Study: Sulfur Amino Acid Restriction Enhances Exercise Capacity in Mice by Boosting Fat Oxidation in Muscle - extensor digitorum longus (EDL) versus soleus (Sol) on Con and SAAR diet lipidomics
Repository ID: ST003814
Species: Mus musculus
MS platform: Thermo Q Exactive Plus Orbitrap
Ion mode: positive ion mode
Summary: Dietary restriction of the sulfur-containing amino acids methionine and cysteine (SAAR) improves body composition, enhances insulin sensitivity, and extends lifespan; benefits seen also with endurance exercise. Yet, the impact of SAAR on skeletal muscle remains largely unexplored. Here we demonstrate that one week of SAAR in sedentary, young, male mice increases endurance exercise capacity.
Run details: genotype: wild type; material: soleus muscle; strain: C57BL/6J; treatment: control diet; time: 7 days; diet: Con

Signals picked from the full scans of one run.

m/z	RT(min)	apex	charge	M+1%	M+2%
316.247	6.21	4.4e6	1	18	-
510.290	6.23	1.1e7	1	23	5
464.285	6.23	4.0e6	1	22	-
492.316	6.23	3.8e6	1	25	-
331.190	6.28	4.4e6	1	20	-
748.395	6.30	1.9e7	1	34	8
313.179	6.30	9.6e6	1	21	-
822.431	6.30	7.1e6	1	36	8
315.158	6.30	6.9e6	1	19	-
674.358	6.32	4.1e7	1	31	7
679.313	6.32	5.6e6	1	32	-
556.296	6.32	3.4e6	1	21	-
436.253	6.35	2.1e7	1	23	-
482.259	6.35	5.1e6	1	20	-
682.399	6.35	4.8e6	1	38	-
522.291	6.35	4.0e6	1	24	-
598.343	6.35	3.2e6	1	26	-
600.322	6.37	8.1e7	1	30	7
605.277	6.37	1.0e7	1	31	-
628.353	6.37	5.3e6	1	31	-
568.332	6.37	4.2e6	1	28	-
656.384	6.37	3.3e6	1	32	-
732.400	6.39	6.1e6	1	33	-
580.332	6.39	3.9e6	1	28	-
654.369	6.39	3.2e6	1	31	-
526.285	6.42	1.6e8	1	26	5
531.240	6.42	1.4e7	1	26	5
554.316	6.42	1.3e7	1	28	4
608.363	6.42	1.1e7	1	30	-
658.363	6.42	8.9e6	1	31	-
582.347	6.42	8.6e6	1	30	-
584.327	6.42	7.8e6	1	28	-
448.253	6.42	3.6e6	1	21	-
596.363	6.42	3.4e6	1	32	-
416.263	6.42	3.2e6	1	20	-
347.184	6.44	8.4e6	1	21	-
408.222	6.44	6.4e6	1	15	-
589.282	6.44	3.5e6	1	31	-
512.306	6.46	3.5e6	1	25	-
524.306	6.46	3.4e6	-	-	-
656.348	6.49	4.4e6	1	30	-
452.248	6.53	2.0e8	1	23	4
480.279	6.53	1.7e7	1	23	-
534.326	6.53	1.3e7	1	29	-
508.311	6.53	1.3e7	1	25	-
457.203	6.53	1.1e7	1	19	-
522.327	6.53	5.1e6	1	25	-
450.269	6.53	3.5e6	1	23	-
515.246	6.56	4.1e6	1	23	-
342.263	6.56	4.0e6	-	-	-
494.295	6.56	3.9e6	1	22	-
392.227	6.56	3.8e6	-	-	-
438.269	6.56	3.7e6	1	21	-
538.321	6.56	3.7e6	1	26	-
506.295	6.56	3.4e6	1	26	-
592.368	6.56	3.3e6	1	30	-
362.216	6.58	4.1e7	1	18	1
368.278	6.58	7.1e6	1	19	-
418.243	6.58	5.7e6	1	17	-
518.332	6.58	3.6e6	-	-	-
862.463	6.58	3.3e6	1	44	-
434.274	6.60	1.3e7	1	22	-
508.275	6.60	7.6e6	1	24	-
788.426	6.60	6.2e6	1	39	-
390.247	6.60	6.1e6	1	18	-
418.279	6.60	5.6e6	1	20	-
444.295	6.60	5.0e6	1	22	-
368.242	6.60	4.3e6	1	18	-
448.290	6.62	5.1e6	1	22	-
460.290	6.67	1.0e7	1	24	-
714.390	6.67	9.6e6	1	33	-
432.258	6.67	6.1e6	1	19	-
386.253	6.67	5.4e6	1	20	-
406.243	6.69	9.1e6	1	18	-
582.311	6.69	6.8e6	1	25	-
378.211	6.72	1.2e8	1	19	-
383.166	6.72	4.7e6	1	17	-
434.238	6.74	6.4e6	1	21	-
550.322	6.74	5.0e6	1	26	-
624.358	6.74	4.7e6	1	30	-
640.353	6.76	1.2e7	1	32	-
698.395	6.76	4.0e6	-	-	-
313.237	6.79	3.3e6	-	-	-
288.289	6.83	1.1e7	-	-	-
311.185	6.83	9.4e6	1	18	-
368.279	6.88	9.0e6	1	21	-
273.148	6.88	4.9e6	1	21	-
344.279	6.90	1.9e7	1	21	-
566.317	6.90	1.2e7	1	29	-
476.285	6.90	6.7e6	1	24	-
402.248	6.90	5.6e6	1	18	-
304.299	6.93	6.1e6	1	21	-
404.264	7.00	3.3e6	1	18	-
295.226	7.02	6.5e6	1	20	-
337.104	7.02	4.0e6	1	18	-
358.201	7.09	5.6e6	1	22	-
343.295	7.11	3.9e6	1	20	-
370.294	7.14	5.9e7	1	23	2
394.294	7.14	3.4e6	1	23	-
277.179	7.16	5.1e8	1	18	1
299.161	7.16	3.3e7	1	16	1
295.190	7.16	1.2e7	1	19	-
337.236	7.16	9.5e6	1	23	-
294.206	7.16	5.8e6	1	18	-
575.333	7.16	4.1e6	1	47	-
279.230	7.18	1.1e7	1	18	-
297.242	7.18	9.4e6	1	19	-
311.164	7.25	1.4e7	1	22	-
316.320	7.25	9.0e6	1	20	-
492.280	7.27	1.1e7	1	25	-
414.321	7.27	5.4e6	1	23	-
396.310	7.32	3.9e7	1	25	2
418.258	7.32	6.3e6	1	24	-
293.247	7.32	3.4e6	1	19	-
261.184	7.37	8.9e6	1	17	-
321.242	7.37	8.5e6	1	21	-
265.179	7.37	6.9e6	1	17	-
332.330	7.37	6.5e6	1	23	-
436.341	7.37	3.7e6	1	28	-
319.226	7.39	3.5e7	1	22	2
359.219	7.39	6.8e6	1	20	-
372.310	7.41	1.0e8	1	23	3
355.283	7.41	6.1e6	1	21	-
289.216	7.41	3.2e6	-	-	-
440.336	7.48	5.9e6	1	26	-
294.205	7.48	5.7e6	1	16	-
258.279	7.48	5.2e6	1	15	-
354.263	7.48	3.7e6	1	19	-
293.174	7.53	7.2e7	1	19	1
478.316	7.53	6.3e6	1	27	-
422.325	7.55	1.7e7	1	28	3
446.326	7.58	1.2e7	1	27	4
416.336	7.58	7.9e6	1	25	-
277.179	7.60	4.0e7	1	19	1
299.161	7.60	7.6e6	1	19	-
620.436	7.60	4.1e6	1	34	-
398.326	7.62	1.8e8	1	25	3
269.247	7.64	1.3e7	1	17	-
284.331	7.64	5.7e6	1	19	-
576.410	7.64	4.7e6	1	32	5
365.135	7.67	1.2e7	1	22	-
337.273	7.67	5.5e6	1	22	-
317.210	7.69	9.2e6	1	21	-
532.384	7.71	4.6e6	1	30	-
301.216	7.74	6.3e6	1	22	-
291.231	7.74	4.4e6	1	21	-
442.352	7.78	1.3e7	1	25	4
303.231	7.78	1.0e7	1	23	2
488.357	7.78	3.4e6	1	28	54
315.195	7.81	1.5e8	1	22	2
337.177	7.81	8.5e6	1	21	-
651.365	7.81	3.2e6	1	47	-
424.342	7.83	2.6e8	1	27	4
339.289	7.83	1.5e7	1	24	2
321.278	7.83	4.9e6	1	23	-
472.341	7.85	2.7e7	1	31	4
329.210	7.85	9.1e6	1	21	-
313.216	7.85	3.4e6	1	22	-
448.341	7.88	2.5e7	1	28	4
399.250	7.88	2.4e7	1	21	2
486.355	7.88	3.4e6	1	26	-
412.341	7.90	3.5e6	1	24	-
361.221	7.92	7.5e6	1	19	-
383.203	7.92	4.2e6	1	21	-
412.247	7.92	3.2e6	1	26	-
335.125	7.95	1.2e7	1	20	-
313.143	7.95	5.3e6	1	23	-
639.364	7.97	3.3e6	1	41	-
305.247	8.02	1.2e8	1	23	2
269.226	8.02	8.0e6	-	-	-
614.483	8.02	7.3e6	1	34	6
400.341	8.04	4.0e8	1	25	3
568.339	8.04	2.0e7	1	30	6
327.229	8.04	1.2e7	1	20	-
544.339	8.04	5.8e6	1	25	5
422.323	8.04	5.2e6	1	26	-
397.331	8.04	3.5e6	1	27	-
474.357	8.06	1.1e7	1	32	5
319.226	8.09	1.5e7	1	22	2
450.357	8.11	1.1e7	1	28	4
463.355	8.13	4.6e7	1	26	4
520.339	8.13	2.0e7	1	29	5
485.337	8.13	3.4e6	1	31	-
526.292	8.16	7.7e6	1	30	4
672.524	8.16	3.8e6	1	33	8
426.357	8.22	4.2e8	1	28	4
287.236	8.22	8.5e7	1	22	2
510.274	8.22	1.1e7	1	36	6
269.226	8.22	9.0e6	1	22	-
448.338	8.22	5.9e6	1	26	-
299.200	8.22	4.5e6	1	23	-
350.304	8.22	3.7e6	1	23	-
444.367	8.22	3.7e6	1	27	-
404.351	8.25	5.6e6	1	26	4
312.361	8.25	5.3e6	1	24	-
392.351	8.25	3.7e6	1	28	-
580.360	8.27	3.9e6	1	29	-
315.195	8.27	3.4e6	1	21	-
329.210	8.29	4.4e6	1	23	-
512.415	8.29	3.8e6	1	29	-
